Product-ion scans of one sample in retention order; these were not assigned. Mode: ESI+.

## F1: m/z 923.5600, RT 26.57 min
905.590|100 / 644.365|47 / 640.395|47 / 286.304|46 / 867.436|41 / 643.479|39 / 669.385|36 / 689.538|25 / 906.522|24 / 483.356|23 / 838.540|20 / 861.652|19 / 901.644|17 / 823.510|16

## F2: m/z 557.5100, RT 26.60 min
501.220|100 / 353.191|18 / 205.100|16 / 351.116|14 / 540.484|13 / 271.209|10 / 523.454|10 / 104.109|9 / 297.127|8 / 305.843|5 / 279.118|5 / 465.178|5 / 215.144|5 / 524.916|4

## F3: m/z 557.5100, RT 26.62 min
501.239|100 / 540.521|38 / 539.469|27 / 502.316|21 / 353.214|12 / 271.242|12 / 522.574|11 / 205.123|9 / 549.313|7 / 521.427|7 / 278.325|6 / 215.233|6 / 312.309|5 / 523.656|5

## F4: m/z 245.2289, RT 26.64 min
161.116|100 / 175.114|99 / 189.131|68 / 147.070|64 / 163.157|49 / 149.122|45 / 217.164|44 / 133.140|42 / 203.173|34 / 121.146|27 / 135.074|22 / 109.141|16 / 119.085|15 / 137.167|10

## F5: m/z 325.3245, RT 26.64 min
109.102|100 / 97.102|93 / 123.117|68 / 175.148|56 / 104.935|54 / 270.232|50 / 103.895|49 / 270.170|49 / 198.933|46 / 109.984|43

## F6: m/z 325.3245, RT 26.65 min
307.285|100 / 253.260|41 / 289.357|18 / 235.254|9 / 197.227|8 / 281.336|8 / 308.252|7 / 265.226|7 / 269.150|6 / 123.156|6 / 271.301|5

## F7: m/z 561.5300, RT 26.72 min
505.221|100 / 280.248|67 / 281.281|56 / 282.212|41 / 544.500|36 / 506.207|35 / 331.143|31 / 543.435|21 / 263.218|10 / 332.182|9 / 503.346|7 / 264.230|6 / 527.684|6 / 451.265|6

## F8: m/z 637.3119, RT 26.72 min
581.249|100 / 525.185|31 / 637.312|17 / 393.090|15 / 337.027|5

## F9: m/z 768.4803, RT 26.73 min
488.264|100 / 489.246|98 / 487.280|62 / 432.170|43 / 433.197|22 / 627.637|11 / 431.237|10 / 751.552|7 / 375.189|7 / 377.337|6 / 495.576|6 / 750.793|5 / 376.271|5 / 578.384|5

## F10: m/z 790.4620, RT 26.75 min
511.177|100 / 302.190|22 / 571.310|10 / 471.198|10 / 572.396|8 / 343.189|7 / 649.643|6 / 772.512|5 / 455.140|4

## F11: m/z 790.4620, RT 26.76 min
511.230|100 / 302.262|18 / 571.401|6 / 572.410|6 / 343.247|5 / 471.223|4

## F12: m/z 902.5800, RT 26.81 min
884.480|100 / 603.543|95 / 622.452|55 / 885.627|50 / 621.482|34 / 623.483|27 / 281.714|25 / 651.535|24 / 796.716|23 / 893.687|22 / 567.617|18 / 741.366|18 / 590.233|18 / 858.271|17

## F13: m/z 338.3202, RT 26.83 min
172.008|100 / 164.020|75 / 228.051|72 / 160.083|64 / 163.017|63 / 321.284|63 / 190.019|63 / 151.017|59 / 186.024|59 / 320.299|54 / 320.278|53 / 175.015|52 / 121.103|46 / 321.314|45

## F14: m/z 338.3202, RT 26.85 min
320.250|100 / 170.162|80 / 321.333|78 / 303.313|24 / 311.385|18 / 296.192|17 / 306.183|14 / 240.022|14 / 254.252|13 / 318.232|11 / 212.074|10 / 282.241|9 / 266.242|8 / 253.199|8

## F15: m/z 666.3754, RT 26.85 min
621.316|100 / 509.190|51 / 433.159|23 / 453.127|20 / 279.117|20 / 223.054|15 / 271.208|12 / 335.180|9 / 565.255|7 / 215.145|7 / 377.096|5

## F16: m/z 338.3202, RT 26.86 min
321.261|100 / 320.255|70 / 170.121|57 / 311.333|16 / 267.218|15 / 303.345|13 / 240.146|12 / 225.973|12 / 302.299|12 / 268.208|11 / 278.279|10 / 242.069|10 / 282.280|9 / 212.207|9

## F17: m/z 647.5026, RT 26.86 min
280.155|100 / 647.506|22 / 350.234|13 / 318.244|11 / 206.117|9 / 194.117|6 / 220.133|6

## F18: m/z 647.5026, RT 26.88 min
350.266|100 / 318.246|50 / 280.138|42 / 352.246|20 / 493.433|16 / 479.387|9 / 333.329|8 / 320.286|7 / 422.271|7 / 463.185|5 / 194.104|5

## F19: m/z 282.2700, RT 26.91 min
247.248|100 / 265.245|92 / 114.093|65 / 97.102|64 / 95.087|56 / 135.118|47 / 128.108|46 / 111.118|46 / 109.102|42 / 149.134|40 / 100.077|37 / 142.124|36 / 163.149|32 / 111.082|26

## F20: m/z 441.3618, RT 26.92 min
315.257|100 / 369.304|47 / 297.246|36 / 351.293|29 / 251.240|15 / 279.235|14 / 233.229|8 / 441.364|6 / 109.102|5 / 95.087|5 / 261.224|5 / 423.352|4

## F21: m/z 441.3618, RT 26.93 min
369.317|100 / 423.371|50 / 351.341|11 / 297.277|9 / 369.920|5

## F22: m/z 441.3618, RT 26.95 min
369.347|100 / 423.395|50 / 351.356|11 / 297.277|8

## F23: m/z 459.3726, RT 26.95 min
197.167|100 / 253.078|64 / 123.058|53 / 180.140|45 / 225.069|44 / 189.105|27 / 163.114|20 / 337.195|17 / 441.375|12 / 344.322|9 / 297.275|9 / 235.146|9 / 277.718|8 / 90.123|8

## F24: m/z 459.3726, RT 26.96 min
441.450|100 / 442.474|64 / 197.247|20 / 387.426|19 / 253.116|15 / 403.257|12 / 180.211|11 / 337.321|9 / 423.520|9 / 359.413|8 / 407.443|8 / 424.479|8 / 450.099|8 / 385.304|7

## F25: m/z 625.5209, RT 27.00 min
607.465|100 / 467.364|45 / 569.289|14 / 294.250|14 / 589.588|11 / 608.182|11 / 608.849|9 / 616.534|9 / 485.764|9 / 296.180|9 / 346.206|7 / 485.133|6 / 468.289|6 / 486.539|5

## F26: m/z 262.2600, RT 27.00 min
245.229|100 / 123.118|51 / 109.103|40 / 219.215|32 / 174.811|31 / 182.959|30 / 111.147|30 / 216.185|29 / 138.085|25 / 225.032|24 / 114.065|24

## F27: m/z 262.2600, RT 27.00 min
245.237|100 / 123.158|18 / 109.137|16 / 135.166|16 / 175.201|13 / 149.169|13 / 137.163|13 / 133.136|13 / 189.231|8 / 147.161|6 / 151.147|5 / 121.139|4

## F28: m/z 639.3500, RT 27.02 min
583.255|100 / 582.251|23 / 527.191|16 / 526.189|7

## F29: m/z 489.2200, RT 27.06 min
489.215|100 / 283.089|75 / 433.159|26 / 219.117|19 / 377.094|14 / 137.074|11 / 237.128|11 / 189.106|11 / 117.011|10 / 353.191|10 / 419.001|7 / 472.384|6 / 253.079|6 / 165.033|6

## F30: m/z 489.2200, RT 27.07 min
433.159|100 / 377.111|59 / 283.113|31 / 471.389|13 / 472.416|8

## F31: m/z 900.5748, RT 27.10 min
621.364|100 / 509.262|18 / 665.398|7 / 836.702|6 / 844.518|6 / 390.182|6 / 736.620|6 / 259.097|5 / 865.474|4 / 882.542|4 / 280.274|4

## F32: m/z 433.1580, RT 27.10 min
433.159|100 / 245.000|29 / 377.095|18 / 147.118|15 / 321.032|12 / 416.356|7 / 171.151|4 / 223.054|4 / 215.145|4 / 279.117|3 / 98.985|3 / 154.124|2 / 189.165|2 / 117.011|2

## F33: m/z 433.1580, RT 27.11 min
377.041|100 / 320.998|19 / 416.367|17 / 279.088|15 / 415.328|11 / 335.125|8 / 244.975|7 / 215.078|5 / 223.022|4

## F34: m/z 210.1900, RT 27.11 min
210.187|100 / 193.161|36 / 175.150|24 / 95.087|6 / 109.102|6 / 151.150|5 / 114.093|4 / 128.108|3 / 133.103|2 / 111.082|2 / 147.118|2 / 149.134|2 / 135.118|2

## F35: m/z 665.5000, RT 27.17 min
117.092|100 / 175.135|59 / 115.077|47 / 233.177|27 / 157.124|18 / 99.082|12 / 108.086|12 / 223.120|9 / 447.229|9 / 352.246|7 / 194.117|6 / 367.273|6 / 224.128|6 / 620.332|6

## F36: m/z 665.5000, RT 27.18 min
657.106|100 / 648.528|64 / 233.153|34 / 647.571|33 / 532.129|25 / 291.162|23 / 416.043|23 / 328.790|22 / 175.143|21 / 357.797|20 / 386.952|19 / 241.792|19 / 649.145|18 / 407.271|16

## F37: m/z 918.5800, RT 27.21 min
638.359|100 / 639.335|86 / 637.341|41 / 582.388|7 / 583.337|4

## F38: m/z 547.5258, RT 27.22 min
280.310|100 / 529.411|80 / 530.481|57 / 268.193|56 / 292.253|49 / 491.287|19 / 263.195|16 / 245.239|14 / 433.295|13 / 511.481|12 / 512.411|11 / 311.247|11 / 487.694|10 / 459.472|9

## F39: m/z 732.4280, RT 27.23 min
184.075|100 / 191.145|20 / 135.082|6 / 167.072|5 / 192.148|5 / 149.097|4

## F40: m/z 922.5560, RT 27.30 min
643.345|100 / 286.338|44 / 904.901|31 / 884.490|22 / 888.121|18 / 661.393|18 / 803.639|15 / 875.792|13 / 904.012|12 / 905.812|11 / 664.049|11 / 467.462|11 / 876.662|10 / 621.869|9

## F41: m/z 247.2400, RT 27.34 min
176.146|100 / 162.126|83 / 190.147|70 / 148.093|52 / 161.086|45 / 164.142|43 / 163.181|42 / 175.194|33 / 150.197|33 / 149.131|31 / 135.062|30 / 121.125|28 / 204.182|27 / 177.175|27

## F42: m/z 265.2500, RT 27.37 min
247.220|100 / 246.219|42 / 123.080|12 / 124.156|11 / 152.125|10 / 164.118|9 / 150.185|9 / 81.112|9 / 151.177|8 / 110.142|8 / 136.176|8 / 245.301|7 / 149.017|7 / 166.189|6

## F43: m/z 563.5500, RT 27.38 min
283.941|100 / 95.087|81 / 507.154|80 / 379.084|78 / 309.806|70 / 116.980|62 / 118.060|61 / 169.090|60 / 96.118|60

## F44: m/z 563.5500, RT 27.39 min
545.402|100 / 282.224|82 / 281.259|70 / 527.384|58 / 507.304|45 / 280.258|42 / 546.415|42 / 283.280|36 / 491.345|31 / 423.902|20 / 528.548|16 / 264.163|16 / 503.467|14 / 531.400|13

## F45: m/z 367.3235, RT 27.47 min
313.277|100 / 277.256|57 / 109.102|49 / 95.087|48 / 295.266|48 / 97.102|43 / 367.324|42 / 123.118|30 / 249.260|29 / 111.118|28 / 267.271|24 / 137.134|18 / 259.245|17 / 163.150|12

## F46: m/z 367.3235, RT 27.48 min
295.204|100 / 277.235|47 / 313.204|12 / 349.275|10 / 259.202|8 / 350.303|5 / 199.124|4

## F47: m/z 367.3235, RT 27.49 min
295.247|100 / 277.271|48 / 313.268|10 / 349.318|10 / 259.241|7 / 350.330|5 / 199.126|4

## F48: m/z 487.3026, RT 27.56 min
375.176|100 / 235.112|50 / 281.073|31 / 217.101|22 / 431.238|20 / 319.113|15

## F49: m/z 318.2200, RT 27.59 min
318.222|100 / 301.256|9 / 191.182|2 / 149.134|1 / 119.087|1 / 177.167|1 / 135.118|1 / 283.243|1 / 163.150|1 / 189.166|1 / 217.196|1 / 121.102|1 / 203.182|1 / 109.102|1

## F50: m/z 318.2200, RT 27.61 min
301.224|100 / 300.316|22 / 283.268|21 / 263.127|9 / 203.164|9 / 262.199|8 / 217.242|6 / 177.151|5 / 149.088|5 / 282.321|5 / 192.156|5 / 189.188|5

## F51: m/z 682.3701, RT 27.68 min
581.249|100 / 525.185|34 / 393.090|20 / 637.311|19 / 228.198|17 / 130.087|8 / 337.026|6

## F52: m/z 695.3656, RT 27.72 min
639.306|100 / 677.493|83 / 637.414|54 / 678.566|40 / 653.512|24 / 651.508|23 / 625.641|23 / 516.451|22 / 659.331|21 / 597.499|16 / 628.782|16 / 687.204|15 / 583.309|14 / 416.331|14

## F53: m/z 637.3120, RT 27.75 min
581.249|100 / 525.185|32 / 637.312|17 / 393.090|15 / 337.027|5

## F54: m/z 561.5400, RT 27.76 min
280.192|100 / 282.327|79 / 281.171|25 / 544.645|22 / 245.248|18 / 543.369|12 / 263.236|11 / 505.293|7 / 247.268|4

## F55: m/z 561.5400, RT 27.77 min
280.235|100 / 282.257|61 / 281.330|27 / 263.267|24 / 544.560|15 / 543.557|9 / 526.608|8 / 505.292|7 / 245.288|5 / 527.500|5

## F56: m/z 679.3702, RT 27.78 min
319.237|100 / 661.706|81 / 336.320|80 / 318.380|70 / 662.540|55 / 647.551|46 / 337.383|43 / 366.315|38 / 365.403|36 / 621.577|33 / 505.430|30 / 399.427|27 / 478.326|26 / 648.513|25

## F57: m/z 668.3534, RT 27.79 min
433.159|100 / 639.328|85 / 387.197|64 / 583.265|27 / 331.134|24 / 668.355|17 / 377.096|14 / 369.187|13 / 623.322|5

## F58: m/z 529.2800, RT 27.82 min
511.269|100 / 455.206|72 / 473.217|54 / 529.280|45 / 161.064|38 / 355.153|18 / 231.080|13 / 109.033|11 / 131.054|10 / 373.163|9 / 513.248|8 / 143.054|7 / 175.017|7 / 457.185|6

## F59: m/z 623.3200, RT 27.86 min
567.318|100 / 434.206|54 / 433.179|39 / 566.324|39 / 511.257|31 / 417.209|29 / 510.238|26 / 435.190|13 / 336.224|12 / 272.230|9 / 337.221|8 / 377.184|7 / 378.103|7 / 454.199|6

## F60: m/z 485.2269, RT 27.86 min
429.164|100 / 223.054|69 / 279.117|56 / 117.011|35 / 271.209|32 / 215.145|22 / 373.100|20 / 297.128|19 / 417.163|16 / 361.100|13 / 151.053|12 / 335.180|10 / 241.065|10 / 159.082|9

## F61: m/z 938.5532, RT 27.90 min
880.195|100 / 659.508|77 / 882.523|56 / 852.398|55 / 921.226|53 / 910.552|41 / 832.195|39 / 683.223|36 / 550.176|34 / 704.698|34 / 660.430|34 / 496.338|32 / 895.572|27 / 732.074|25

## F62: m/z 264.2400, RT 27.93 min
246.218|100 / 245.201|30 / 109.078|13 / 163.103|9 / 150.107|9 / 149.172|8 / 123.040|8 / 164.109|8 / 165.186|7 / 137.182|6 / 166.177|6 / 138.177|5 / 152.093|5 / 110.129|5

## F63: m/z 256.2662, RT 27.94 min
238.269|100 / 210.248|45 / 130.059|31 / 172.133|30 / 221.043|22 / 196.046|20 / 239.146|19 / 199.099|19 / 200.250|17 / 214.200|16 / 183.155|16 / 123.154|14 / 202.193|14 / 237.153|13

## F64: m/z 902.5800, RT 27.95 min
603.713|100 / 702.558|54 / 783.681|50 / 885.680|48 / 867.683|42 / 601.866|40 / 884.538|34 / 605.720|34 / 369.244|33 / 623.536|31 / 748.045|24 / 683.303|23 / 604.829|23 / 621.361|22

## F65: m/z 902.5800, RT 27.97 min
603.691|100 / 659.294|51 / 623.393|41 / 671.472|25 / 886.203|23 / 669.366|22 / 610.556|20 / 806.734|19 / 868.844|19 / 884.464|19 / 830.641|19 / 400.370|17 / 577.486|16 / 866.464|15

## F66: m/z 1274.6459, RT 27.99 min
637.281|100 / 638.331|85 / 581.433|48 / 582.297|41 / 525.298|37 / 994.617|10 / 1256.608|10 / 1230.210|8 / 1176.812|8 / 730.635|8 / 469.030|8 / 284.324|7 / 996.447|7 / 1202.553|6

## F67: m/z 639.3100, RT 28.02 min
583.254|100 / 639.318|42 / 582.252|23 / 527.192|15 / 526.189|7 / 433.157|4

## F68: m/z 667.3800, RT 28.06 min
622.320|100 / 510.195|43 / 509.190|18 / 434.162|16 / 279.117|16 / 433.159|15 / 223.054|15 / 454.132|14 / 453.128|12 / 280.121|9 / 621.316|6 / 224.057|6 / 566.260|6 / 272.212|6

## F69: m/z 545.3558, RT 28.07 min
353.190|100 / 489.257|20 / 165.032|12 / 513.269|8 / 241.063|4

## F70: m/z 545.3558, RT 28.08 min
353.201|100 / 489.347|60 / 528.508|53 / 527.520|46 / 513.383|40 / 433.229|7 / 509.422|7 / 473.497|6 / 511.291|4

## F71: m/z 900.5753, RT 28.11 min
621.427|100 / 883.650|52 / 844.603|49 / 871.228|10 / 862.088|9 / 369.248|8 / 441.453|8 / 643.665|7 / 565.314|7 / 623.351|7 / 601.666|7 / 842.224|6 / 603.589|6 / 864.475|5

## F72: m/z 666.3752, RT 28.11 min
621.317|100 / 509.190|41 / 565.253|15 / 335.180|11 / 279.117|10 / 453.127|8 / 271.209|7 / 433.158|6 / 223.054|4

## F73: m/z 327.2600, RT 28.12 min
273.209|100 / 327.256|50 / 255.198|49 / 209.192|26 / 191.181|25 / 309.246|14 / 237.187|12 / 95.087|9 / 135.118|8 / 201.166|8 / 109.102|8 / 121.102|8 / 139.113|6 / 153.129|5

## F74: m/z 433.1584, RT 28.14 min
433.159|100 / 245.000|58 / 147.118|41 / 377.095|27 / 321.032|21 / 223.054|9 / 98.985|7 / 171.151|6 / 215.145|6 / 154.124|5 / 161.134|5 / 279.117|5 / 163.017|5 / 159.082|4

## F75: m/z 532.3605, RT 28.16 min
431.239|100 / 375.176|97 / 487.302|45 / 532.359|9

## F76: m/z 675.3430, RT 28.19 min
563.217|100 / 507.153|18 / 619.280|15

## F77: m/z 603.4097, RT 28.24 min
545.345|100 / 585.464|14 / 586.448|10 / 311.278|9 / 594.639|8 / 540.541|7 / 386.315|5

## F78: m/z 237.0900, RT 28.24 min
195.038|100 / 116.969|67 / 237.086|15 / 134.980|11 / 219.213|9

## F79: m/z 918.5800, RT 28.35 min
637.378|100 / 639.361|63 / 638.379|54 / 901.738|4

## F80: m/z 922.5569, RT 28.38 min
643.240|100 / 905.787|19 / 904.780|16 / 525.319|14 / 637.401|13 / 878.707|11 / 644.242|11 / 291.334|10 / 566.506|9 / 711.584|9 / 793.225|9 / 640.380|9 / 638.368|8 / 857.531|8

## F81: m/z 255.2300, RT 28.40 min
237.173|100 / 219.170|24 / 209.154|13 / 191.127|9 / 201.210|7 / 171.186|7 / 157.142|6 / 185.124|5 / 143.097|5 / 199.124|4

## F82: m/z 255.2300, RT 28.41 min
237.218|100 / 219.168|23 / 209.143|14 / 201.142|9 / 191.184|9 / 171.130|7 / 185.186|6 / 199.163|5 / 157.169|4

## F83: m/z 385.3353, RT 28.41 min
247.244|100 / 259.191|53 / 95.087|53 / 109.102|44 / 128.107|26 / 163.150|26 / 313.239|23 / 177.166|22 / 288.275|22 / 139.063|22 / 245.034|21 / 121.101|21 / 161.135|20 / 329.043|20

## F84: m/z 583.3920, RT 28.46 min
219.176|100 / 527.191|12

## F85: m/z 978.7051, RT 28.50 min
961.760|100 / 283.239|78 / 960.942|10 / 415.368|8 / 679.547|4

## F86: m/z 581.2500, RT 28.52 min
581.249|100 / 525.186|50 / 393.091|17 / 337.027|6 / 526.189|6 / 469.123|6

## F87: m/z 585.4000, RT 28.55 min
220.180|100 / 219.176|81 / 221.183|38

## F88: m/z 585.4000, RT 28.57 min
220.134|100 / 219.140|79 / 221.133|43 / 568.397|9

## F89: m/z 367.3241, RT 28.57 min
313.277|100 / 97.102|71 / 267.271|54 / 277.256|50 / 111.118|49 / 295.266|49 / 95.087|40 / 109.102|35 / 259.245|32 / 367.324|28 / 249.260|24 / 123.118|24 / 163.150|18 / 125.134|17

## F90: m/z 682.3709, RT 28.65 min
581.249|100 / 637.311|52 / 525.185|15 / 393.089|6 / 312.174|5

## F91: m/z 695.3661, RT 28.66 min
686.546|100 / 677.678|63 / 684.073|55 / 328.985|53 / 678.464|45 / 387.051|42 / 291.143|38 / 233.247|32 / 619.779|25 / 300.043|24 / 445.295|24 / 561.642|22 / 212.907|20 / 503.024|20

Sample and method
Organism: Mus musculus
Instrument: LTQ Orbitrap Velos
Preparation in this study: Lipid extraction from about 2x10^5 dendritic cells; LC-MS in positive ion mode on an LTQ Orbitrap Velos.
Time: 0 h
Treatment: untreated
Method: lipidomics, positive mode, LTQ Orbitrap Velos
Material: dendritic cells
Data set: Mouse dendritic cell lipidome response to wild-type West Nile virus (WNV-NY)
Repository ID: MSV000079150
